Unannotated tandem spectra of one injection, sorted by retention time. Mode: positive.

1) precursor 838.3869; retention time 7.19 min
MZ <- c(133.0935, 166.0815, 228.1378, 244.1268, 294.1409, 319.2205, 337.1117, 345.1079, 350.2360, 363.1852, 429.2907, 503.2345, 541.3234, 555.2586, 563.3239, 681.3945, 723.0106, 838.3862)
height <- c(6, 4, 6, 7, 5, 4, 9, 5, 4, 5, 4, 4, 5, 5, 4, 4, 4, 100)

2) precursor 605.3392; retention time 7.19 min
MZ <- c(104.1030, 124.0770, 195.1014, 210.1355, 228.1391, 243.1161, 245.1075, 264.1379, 277.2164, 291.2264, 337.1036, 338.1043, 350.9898, 365.1346, 366.1436, 398.1528, 420.1902, 603.3851)
height <- c(8, 9, 10, 8, 9, 8, 10, 10, 8, 8, 100, 55, 9, 14, 7, 8, 7, 10)

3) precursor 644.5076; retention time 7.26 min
MZ <- c(95.0741, 97.0589, 149.0541, 150.1310, 259.2001, 277.2222, 295.2301, 313.2404, 331.1890, 337.1029, 338.1115, 365.1326, 366.1368, 417.3334, 487.2864, 613.9017, 628.7534, 642.4066)
height <- c(5, 5, 29, 5, 5, 9, 7, 6, 5, 16, 5, 100, 21, 6, 5, 6, 5, 12)

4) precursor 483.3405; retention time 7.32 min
MZ <- c(107.1150, 139.0119, 151.0699, 184.0503, 206.1052, 235.9553, 241.0729, 270.0391, 270.1630, 279.2047, 337.1065, 338.0981, 340.2929, 341.2988, 427.2207, 461.2483, 480.3152, 483.3449)
height <- c(5, 6, 9, 5, 5, 5, 7, 6, 5, 6, 18, 10, 5, 11, 6, 5, 9, 100)

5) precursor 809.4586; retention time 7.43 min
MZ <- c(282.2202, 337.1065, 338.1171, 350.7962, 365.1350, 365.2701, 366.1392, 383.2037, 395.1733, 411.2575, 457.1848, 467.3122, 467.3976, 468.3179, 469.3235, 483.3590, 631.4144, 807.4529)
height <- c(3, 5, 7, 3, 100, 3, 12, 3, 4, 4, 3, 87, 4, 40, 7, 4, 3, 4)

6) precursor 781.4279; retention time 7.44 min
MZ <- c(158.1184, 281.1360, 336.2246, 337.1023, 338.0123, 338.1080, 365.1423, 410.1986, 456.3301, 463.2731, 467.3131, 467.4905, 468.3166, 468.3756, 468.4209, 469.3256, 547.2343, 555.3864)
height <- c(1, 1, 1, 43, 1, 8, 2, 1, 1, 1, 100, 2, 33, 1, 1, 6, 1, 1)

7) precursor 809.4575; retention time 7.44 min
MZ <- c(177.0946, 184.0730, 308.2874, 337.1036, 338.1116, 342.2105, 346.2705, 349.2481, 365.1348, 366.1314, 366.1572, 457.2895, 467.3120, 468.3152, 493.3146, 546.2285, 570.2167, 766.5102)
height <- c(5, 6, 5, 9, 9, 6, 6, 6, 100, 7, 8, 6, 75, 24, 5, 6, 5, 6)

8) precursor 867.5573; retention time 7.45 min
MZ <- c(86.0992, 147.0746, 244.1267, 244.2477, 245.1305, 246.1298, 375.2860, 391.1930, 459.3639, 460.3654, 499.3233, 504.2886, 525.3250, 552.2904, 569.3091, 624.4468, 763.4509, 867.5593)
height <- c(4, 5, 100, 5, 15, 8, 5, 14, 23, 8, 5, 5, 5, 4, 5, 11, 4, 5)

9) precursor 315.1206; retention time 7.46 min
MZ <- c(91.0492, 95.0450, 105.0293, 111.1145, 118.0805, 144.0881, 149.0560, 150.0621, 199.0667, 200.0608, 221.1495, 227.1081, 230.1402, 248.0877, 248.9379, 271.0802, 309.0484)
height <- c(3, 3, 100, 4, 4, 4, 88, 16, 2, 3, 4, 4, 3, 4, 4, 4, 3)

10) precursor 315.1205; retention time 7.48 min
MZ <- c(77.0336, 81.1086, 84.9585, 93.0640, 105.0298, 105.0652, 106.0322, 109.0342, 135.1128, 147.1127, 149.0550, 150.0604, 151.0597, 165.0122, 174.0599, 188.9498, 254.1287, 268.1407)
height <- c(8, 3, 4, 3, 79, 2, 7, 3, 3, 3, 100, 14, 4, 2, 2, 2, 3, 3)

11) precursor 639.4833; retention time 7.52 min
MZ <- c(164.9147, 243.2088, 323.1443, 325.1245, 337.1060, 338.1057, 339.2213, 341.2215, 343.2126, 357.2303, 358.2300, 359.2629, 365.1364, 375.2382, 377.2402, 451.1650, 601.1625, 639.4926)
height <- c(9, 7, 9, 8, 100, 33, 21, 8, 9, 33, 8, 11, 11, 45, 8, 7, 7, 7)

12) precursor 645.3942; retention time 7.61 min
MZ <- c(149.0587, 163.1429, 204.9787, 265.8725, 300.9018, 315.1165, 319.2235, 331.2033, 333.1956, 337.1008, 338.1034, 365.1332, 450.1927, 469.3632, 470.3699, 621.6316, 643.3141, 645.3979)
height <- c(42, 10, 10, 9, 9, 14, 10, 10, 11, 98, 22, 37, 9, 100, 35, 10, 11, 21)

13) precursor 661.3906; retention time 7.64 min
MZ <- c(109.0968, 143.0688, 271.1024, 291.1484, 320.2297, 337.1018, 338.1093, 346.2715, 347.1776, 347.2487, 349.2355, 361.2674, 363.2637, 365.1292, 414.1318, 426.7097, 428.2458, 640.3794)
height <- c(5, 6, 5, 5, 6, 100, 29, 10, 8, 9, 8, 6, 5, 10, 7, 7, 7, 5)

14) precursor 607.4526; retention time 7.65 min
MZ <- c(149.0556, 164.9177, 165.0851, 186.1367, 233.1216, 279.2290, 291.0856, 337.1010, 337.1995, 337.2332, 344.8977, 355.2329, 356.2344, 357.2357, 365.1360, 377.1583, 605.3843, 607.4534)
height <- c(7, 4, 4, 3, 3, 4, 3, 16, 6, 38, 4, 16, 4, 5, 3, 3, 5, 100)

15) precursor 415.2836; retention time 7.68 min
MZ <- c(103.0510, 107.0801, 109.0949, 122.0644, 122.0888, 137.0921, 151.1030, 162.0612, 165.0869, 165.1810, 177.1218, 181.1172, 191.1164, 195.0972, 205.1201, 220.1420, 334.3067, 373.2277)
height <- c(11, 10, 14, 8, 11, 13, 8, 9, 100, 10, 10, 8, 9, 9, 18, 8, 11, 8)

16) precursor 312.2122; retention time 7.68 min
MZ <- c(81.0641, 105.0295, 110.9983, 119.0793, 123.0418, 131.0865, 149.0573, 169.0168, 172.0868, 190.1193, 222.1588, 230.0366, 233.2285, 249.1661, 268.2639, 271.1684, 272.1601, 285.1468)
height <- c(4, 24, 4, 4, 4, 5, 100, 6, 4, 5, 5, 4, 3, 5, 5, 4, 4, 5)

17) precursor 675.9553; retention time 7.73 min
MZ <- c(117.0882, 163.0716, 164.0785, 175.1300, 233.1715, 249.1322, 279.2273, 297.2383, 311.2574, 330.2695, 337.1030, 338.1087, 347.2669, 361.2398, 365.1331, 366.1367, 483.3557, 603.4322)
height <- c(1, 5, 2, 3, 2, 1, 5, 2, 2, 1, 47, 5, 1, 1, 100, 14, 1, 1)

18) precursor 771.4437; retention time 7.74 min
MZ <- c(176.1374, 268.0789, 293.2154, 337.1037, 338.1077, 338.1432, 339.1069, 344.1932, 369.0836, 457.2808, 457.3277, 458.3267, 459.3237, 463.2853, 480.7277, 492.3240, 498.1727, 546.3755)
height <- c(3, 3, 2, 100, 14, 2, 7, 2, 2, 3, 24, 9, 2, 2, 2, 2, 2, 2)

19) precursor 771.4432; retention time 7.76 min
MZ <- c(80.9388, 87.0368, 101.0684, 108.0792, 134.1081, 137.1321, 164.9184, 242.1929, 322.2729, 337.1020, 337.2113, 338.1059, 340.1097, 428.2469, 439.3544, 457.3277, 458.3214, 523.3230)
height <- c(4, 4, 4, 4, 4, 5, 4, 5, 4, 100, 4, 15, 4, 5, 4, 25, 10, 4)

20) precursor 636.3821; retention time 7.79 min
MZ <- c(96.0861, 158.1044, 180.8891, 185.0826, 233.1552, 319.2630, 320.2674, 321.2050, 337.1014, 338.1035, 339.1002, 365.1330, 451.3759, 493.3385, 496.3368, 538.5168, 574.3011, 634.4063)
height <- c(2, 3, 2, 2, 2, 3, 2, 2, 100, 18, 4, 3, 2, 2, 2, 2, 2, 12)

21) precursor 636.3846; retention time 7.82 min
MZ <- c(83.0438, 159.1114, 173.1157, 192.1089, 243.2095, 277.2245, 285.2200, 320.1425, 337.1027, 338.1018, 355.2113, 365.1343, 366.1334, 369.2831, 475.0575, 492.2621, 634.4055, 634.5032)
height <- c(5, 5, 5, 5, 7, 5, 6, 6, 100, 35, 9, 21, 8, 6, 5, 6, 51, 5)

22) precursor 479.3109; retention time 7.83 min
MZ <- c(105.0708, 145.0986, 147.1140, 175.1157, 177.0876, 179.0645, 201.1601, 211.1058, 239.1022, 243.0056, 245.0996, 261.1507, 328.1988, 337.0723, 337.1029, 341.1938, 395.2515, 479.3112)
height <- c(6, 8, 8, 8, 11, 6, 8, 6, 7, 7, 7, 6, 9, 6, 25, 8, 23, 100)

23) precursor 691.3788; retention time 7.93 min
MZ <- c(117.0872, 146.0132, 175.1406, 208.0607, 274.0660, 278.2339, 319.2390, 337.1021, 338.1056, 339.0981, 365.1302, 376.2479, 377.2645, 381.1138, 381.7004, 404.2442, 435.2771, 655.4580)
height <- c(2, 2, 2, 2, 2, 2, 2, 100, 28, 3, 11, 2, 4, 2, 2, 2, 2, 3)

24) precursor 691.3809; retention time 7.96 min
MZ <- c(125.0949, 136.0984, 158.1225, 175.1291, 220.1343, 227.9353, 237.1861, 337.1021, 338.1040, 361.1865, 365.1339, 366.1339, 373.2159, 376.9774, 377.2648, 378.0147, 477.2726, 535.3363)
height <- c(3, 3, 3, 3, 3, 3, 3, 63, 13, 3, 100, 37, 3, 3, 3, 3, 3, 3)

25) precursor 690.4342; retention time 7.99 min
MZ <- c(175.1273, 203.1228, 207.1764, 243.1025, 244.0939, 244.9046, 250.1347, 293.2146, 335.2542, 337.1001, 338.1023, 365.1329, 365.1953, 366.1390, 367.1346, 377.2638, 377.7249, 668.3943)
height <- c(2, 2, 2, 3, 2, 2, 2, 2, 4, 17, 2, 100, 2, 24, 2, 5, 3, 2)

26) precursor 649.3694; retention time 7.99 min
MZ <- c(335.2538, 336.2578, 337.1021, 337.2571, 338.1044, 339.1066)
height <- c(14, 3, 100, 1, 19, 1)

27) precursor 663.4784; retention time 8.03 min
MZ <- c(117.0892, 175.1299, 179.1032, 325.1978, 335.2555, 337.1029, 337.1551, 337.2302, 338.1057, 339.1153, 348.2853, 349.2290, 351.1858, 355.2374, 365.1321, 367.2450, 661.4572, 663.4782)
height <- c(5, 3, 3, 3, 5, 63, 3, 11, 26, 3, 15, 6, 5, 3, 9, 4, 4, 100)

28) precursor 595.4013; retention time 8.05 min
MZ <- c(95.0854, 164.9199, 267.0458, 279.1531, 279.2305, 301.1988, 302.2000, 317.1771, 318.1781, 319.2104, 320.2210, 335.1872, 336.1961, 337.1020, 337.1910, 338.1128, 353.1891, 355.2249)
height <- c(5, 6, 5, 6, 5, 88, 29, 74, 12, 12, 5, 100, 23, 12, 6, 6, 5, 7)

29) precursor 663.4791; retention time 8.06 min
MZ <- c(164.9202, 313.1826, 319.2196, 335.1849, 337.1029, 337.1798, 338.1078, 339.1087, 348.2835, 349.1959, 349.2361, 353.2249, 365.1389, 433.2379, 561.5407, 581.3325, 661.4585, 663.4830)
height <- c(6, 5, 6, 7, 100, 8, 28, 10, 6, 5, 9, 6, 11, 7, 5, 5, 5, 53)

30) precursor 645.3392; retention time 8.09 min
MZ <- c(149.0564, 163.0697, 164.9155, 313.1958, 317.2117, 331.2229, 332.2209, 333.2746, 334.2783, 335.1841, 335.2565, 336.2583, 337.1029, 338.1066, 339.1050, 471.3851, 515.3755, 612.4211)
height <- c(8, 2, 1, 1, 1, 21, 6, 16, 3, 1, 4, 1, 100, 18, 2, 1, 2, 2)

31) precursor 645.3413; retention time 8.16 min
MZ <- c(149.0561, 150.0586, 184.0649, 204.0782, 222.8771, 280.1696, 331.2225, 332.2209, 333.2801, 335.2138, 337.1024, 338.1083, 339.1086, 365.1396, 641.9166, 642.4318, 643.4138, 643.4572)
height <- c(22, 3, 2, 2, 2, 2, 18, 6, 3, 3, 100, 9, 2, 3, 2, 4, 2, 2)

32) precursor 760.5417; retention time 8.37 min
MZ <- c(99.0762, 103.0333, 115.0705, 117.0867, 157.1185, 175.1293, 176.1332, 184.0688, 215.1378, 233.1725, 273.1895, 291.2150, 337.1037, 365.1340, 445.2293, 446.2351, 758.5080, 759.0162)
height <- c(12, 16, 31, 81, 26, 59, 9, 9, 12, 44, 10, 22, 59, 17, 100, 15, 17, 13)

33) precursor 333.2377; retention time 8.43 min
MZ <- c(99.0737, 105.0290, 105.0536, 106.0319, 121.0214, 149.0558, 150.0583, 151.0620, 168.8745, 225.0765, 287.1714)
height <- c(1, 88, 2, 5, 1, 100, 12, 1, 1, 1, 1)

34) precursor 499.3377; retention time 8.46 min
MZ <- c(161.1102, 164.9168, 175.1498, 197.1420, 212.0937, 226.1664, 293.1809, 327.1633, 335.1926, 338.2064, 365.1279, 379.2852, 393.3096, 481.3265, 483.5064, 497.3014, 497.3523, 499.3342)
height <- c(6, 8, 7, 7, 8, 6, 9, 6, 11, 6, 5, 6, 8, 8, 6, 8, 12, 100)

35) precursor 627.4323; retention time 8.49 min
MZ <- c(87.0406, 97.0622, 135.1108, 253.1200, 325.2089, 326.2134, 327.2213, 343.2191, 344.2204, 344.2418, 345.2323, 347.2097, 349.2091, 350.2117, 453.3376, 457.3237, 625.4191, 625.4594)
height <- c(2, 2, 2, 2, 100, 21, 2, 4, 2, 2, 7, 2, 18, 3, 2, 2, 4, 3)

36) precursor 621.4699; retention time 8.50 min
MZ <- c(81.0670, 151.1108, 207.0807, 281.1326, 307.2238, 309.1256, 321.2275, 337.1053, 337.1640, 337.2332, 338.1093, 338.2380, 339.2324, 343.2221, 366.1411, 619.4113, 619.4562, 621.4690)
height <- c(1, 1, 1, 1, 5, 1, 2, 2, 1, 25, 1, 5, 2, 1, 1, 1, 1, 100)

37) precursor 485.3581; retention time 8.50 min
MZ <- c(130.0374, 138.0235, 147.1139, 151.1611, 170.0950, 170.1161, 181.1163, 187.0329, 212.9711, 221.0745, 238.0638, 247.1600, 321.2721, 322.2798, 338.1263, 482.3567, 483.3788, 485.3581)
height <- c(5, 5, 5, 5, 5, 5, 7, 4, 5, 5, 5, 5, 26, 9, 7, 7, 20, 100)

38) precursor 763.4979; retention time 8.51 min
MZ <- c(87.0419, 117.0862, 164.9162, 175.1280, 194.1048, 244.1608, 324.2982, 325.2066, 337.1081, 353.1712, 375.2241, 402.7314, 574.4108, 622.4631, 756.5297, 759.4952, 761.5154, 763.4983)
height <- c(4, 10, 6, 5, 4, 4, 4, 10, 11, 5, 4, 4, 4, 4, 4, 4, 4, 100)

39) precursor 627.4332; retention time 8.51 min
MZ <- c(81.0635, 103.0347, 117.0899, 147.1158, 221.0430, 311.1915, 315.1738, 325.1356, 325.2112, 326.2113, 327.2133, 344.2145, 349.2115, 366.1335, 436.9745, 565.3661, 624.4888, 625.4066)
height <- c(6, 6, 7, 9, 6, 6, 5, 6, 100, 15, 12, 7, 16, 6, 6, 6, 7, 6)

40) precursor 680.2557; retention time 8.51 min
MZ <- c(243.0949, 325.2083, 337.1024, 337.1535, 338.1077, 339.1115, 365.1345, 366.1384, 367.1390, 621.4674, 622.4792, 677.4578, 678.4582)
height <- c(1, 2, 45, 1, 9, 3, 100, 25, 4, 3, 2, 1, 2)

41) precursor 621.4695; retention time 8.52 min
MZ <- c(307.2217, 308.2335, 321.2248, 322.2238, 337.1060, 337.2338, 338.2365, 339.2413, 621.4699)
height <- c(7, 1, 1, 1, 1, 40, 9, 1, 100)

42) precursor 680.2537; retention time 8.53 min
MZ <- c(175.1259, 306.8521, 337.1029, 338.1079, 339.1107, 365.1345, 366.1377, 367.1444, 621.4791)
height <- c(1, 1, 49, 9, 1, 100, 20, 2, 2)

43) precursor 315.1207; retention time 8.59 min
MZ <- c(77.0283, 105.0292, 106.0329, 117.0418, 149.0558, 149.0841, 150.0600, 150.9261, 172.0832, 173.0850, 194.0218, 197.0714, 219.1340, 229.1147, 261.1156, 275.1367)
height <- c(4, 100, 6, 3, 63, 3, 11, 2, 6, 2, 3, 2, 2, 2, 3, 2)

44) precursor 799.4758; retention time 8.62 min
MZ <- c(93.0629, 221.1322, 233.1881, 294.1319, 337.1031, 337.1592, 338.1077, 340.7888, 366.1337, 481.3648, 483.3760, 484.3875, 485.3593, 486.3613, 486.4458, 487.3646, 488.3707, 603.3887)
height <- c(2, 1, 1, 1, 23, 1, 6, 1, 2, 2, 1, 2, 100, 35, 1, 5, 1, 1)

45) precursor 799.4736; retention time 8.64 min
MZ <- c(96.9196, 115.0737, 147.9982, 186.1216, 202.1145, 273.2000, 319.1747, 337.1006, 338.1151, 375.1714, 480.8168, 483.3884, 485.3598, 486.2878, 486.3578, 487.3703, 601.3635, 759.5328)
height <- c(5, 6, 5, 6, 6, 8, 6, 44, 7, 6, 7, 19, 100, 6, 46, 8, 6, 6)

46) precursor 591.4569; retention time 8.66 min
MZ <- c(99.0765, 108.0810, 117.0902, 152.1102, 157.1173, 164.9168, 173.0741, 193.0840, 277.1735, 293.2073, 294.2007, 321.2377, 322.2395, 337.1073, 339.2321, 357.2426, 535.3233, 591.4564)
height <- c(3, 2, 2, 2, 3, 5, 3, 2, 2, 6, 2, 16, 5, 9, 2, 3, 2, 100)

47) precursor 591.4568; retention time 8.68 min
MZ <- c(153.1211, 164.9153, 249.1629, 293.2071, 294.2068, 313.2028, 321.2386, 337.1053, 338.8070, 351.2201, 357.2388, 381.2253, 440.7717, 459.0936, 497.4434, 523.2988, 532.3606, 591.4606)
height <- c(3, 3, 3, 20, 7, 3, 24, 7, 3, 3, 3, 3, 3, 3, 3, 3, 3, 100)

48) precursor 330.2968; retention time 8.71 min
MZ <- c(77.0333, 79.0427, 85.0921, 105.0282, 106.0366, 106.0668, 109.0957, 120.0840, 121.0934, 141.1251, 149.0569, 150.0587, 150.0829, 172.9728, 183.1617, 263.2358, 271.2367)
height <- c(4, 2, 2, 42, 6, 3, 6, 2, 3, 6, 100, 12, 3, 4, 2, 3, 2)

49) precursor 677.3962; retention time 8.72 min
MZ <- c(243.0952, 337.1011, 338.1041, 365.1326, 366.1374, 367.1415)
height <- c(1, 44, 8, 100, 17, 1)

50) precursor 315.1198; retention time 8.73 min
MZ <- c(105.0293, 106.0313, 117.0417, 119.0854, 149.0550, 150.0596, 186.1019, 230.1415, 254.1233)
height <- c(100, 6, 5, 7, 82, 28, 6, 7, 5)

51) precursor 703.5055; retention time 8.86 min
MZ <- c(115.0700, 117.0848, 147.1048, 157.1175, 163.0729, 164.0769, 175.1306, 177.1075, 184.0732, 185.0818, 186.1219, 233.1730, 267.1843, 337.1011, 365.1337, 366.1291, 699.9775, 700.4685)
height <- c(8, 9, 5, 10, 11, 6, 17, 8, 5, 6, 6, 14, 5, 6, 100, 7, 5, 5)

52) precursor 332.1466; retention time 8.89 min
MZ <- c(77.0342, 95.0139, 105.0288, 106.0334, 124.0830, 136.0849, 149.0558, 150.0603, 175.1234, 187.1048, 200.8592, 221.1210)
height <- c(5, 2, 96, 8, 2, 2, 100, 11, 1, 2, 1, 1)

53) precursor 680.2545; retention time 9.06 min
MZ <- c(115.0715, 243.0967, 337.1026, 338.1068, 365.1342, 366.1357, 367.1426)
height <- c(1, 2, 51, 9, 100, 21, 2)

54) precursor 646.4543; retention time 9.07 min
MZ <- c(99.0787, 115.0711, 117.0866, 118.0907, 149.0579, 158.9594, 165.0581, 175.1316, 177.1057, 233.1739, 299.2186, 318.7115, 337.1029, 365.1292, 425.2591, 505.3208, 603.4080, 643.4694)
height <- c(5, 4, 8, 6, 9, 5, 5, 16, 4, 14, 5, 4, 100, 4, 4, 5, 5, 4)

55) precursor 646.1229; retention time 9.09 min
MZ <- c(81.0655, 115.0719, 117.0849, 133.0832, 149.0531, 157.1188, 173.1132, 175.1282, 217.1230, 233.1712, 291.2164, 313.1929, 337.1054, 371.2271, 424.7640, 523.2968, 563.3359, 644.4637)
height <- c(11, 17, 28, 18, 16, 18, 16, 38, 12, 16, 21, 16, 100, 14, 12, 13, 12, 12)

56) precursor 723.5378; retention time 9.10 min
MZ <- c(87.0407, 99.0760, 101.0936, 115.0689, 117.0870, 133.0831, 157.1192, 175.1295, 186.1191, 215.1410, 221.1374, 233.1708, 291.2103, 365.1310, 389.2477, 447.2972, 505.3326, 523.3821)
height <- c(19, 31, 21, 32, 100, 25, 34, 87, 17, 34, 16, 78, 34, 31, 24, 25, 33, 21)

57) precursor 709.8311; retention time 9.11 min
MZ <- c(115.0710, 117.0874, 157.1180, 175.0987, 175.1300, 177.1101, 233.1739, 291.2157, 305.1564, 327.1971, 349.2534, 359.7574, 365.1349, 366.1351, 367.1394, 451.2472, 463.2837, 609.3855)
height <- c(5, 12, 10, 5, 9, 7, 8, 4, 3, 4, 4, 5, 100, 25, 7, 3, 6, 4)

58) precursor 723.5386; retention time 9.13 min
MZ <- c(101.0922, 115.0723, 117.0866, 133.0810, 157.1182, 159.1325, 166.1213, 175.1305, 186.1192, 233.1690, 291.2125, 337.1071, 349.2545, 365.1338, 389.2572, 465.3405, 505.3258, 679.4571)
height <- c(26, 26, 100, 20, 56, 38, 20, 96, 22, 69, 35, 24, 44, 57, 21, 23, 23, 24)

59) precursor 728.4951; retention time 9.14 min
MZ <- c(115.0743, 117.0860, 175.1274, 176.1310, 186.1223, 233.1719, 244.1638, 273.1826, 291.2160, 337.1020, 365.1367, 366.1365, 389.2528, 447.2889, 621.4156, 726.0128, 726.5138, 728.4923)
height <- c(19, 35, 54, 18, 25, 49, 28, 18, 50, 18, 100, 35, 29, 67, 31, 28, 24, 90)

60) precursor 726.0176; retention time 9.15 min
MZ <- c(115.0752, 117.0850, 133.0810, 157.1186, 175.1300, 215.1386, 221.1390, 233.1697, 244.1610, 273.1805, 291.2119, 337.0963, 349.2617, 361.2110, 365.1338, 366.1420, 389.2506, 505.3305)
height <- c(17, 72, 19, 37, 100, 26, 20, 69, 37, 22, 25, 19, 24, 19, 89, 21, 28, 43)

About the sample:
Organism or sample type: Mus musculus
MS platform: maXis
Strain: C57BL/6NHsd
Material: feces
Title: Letrozole Treated Mice Fecal Metabolome
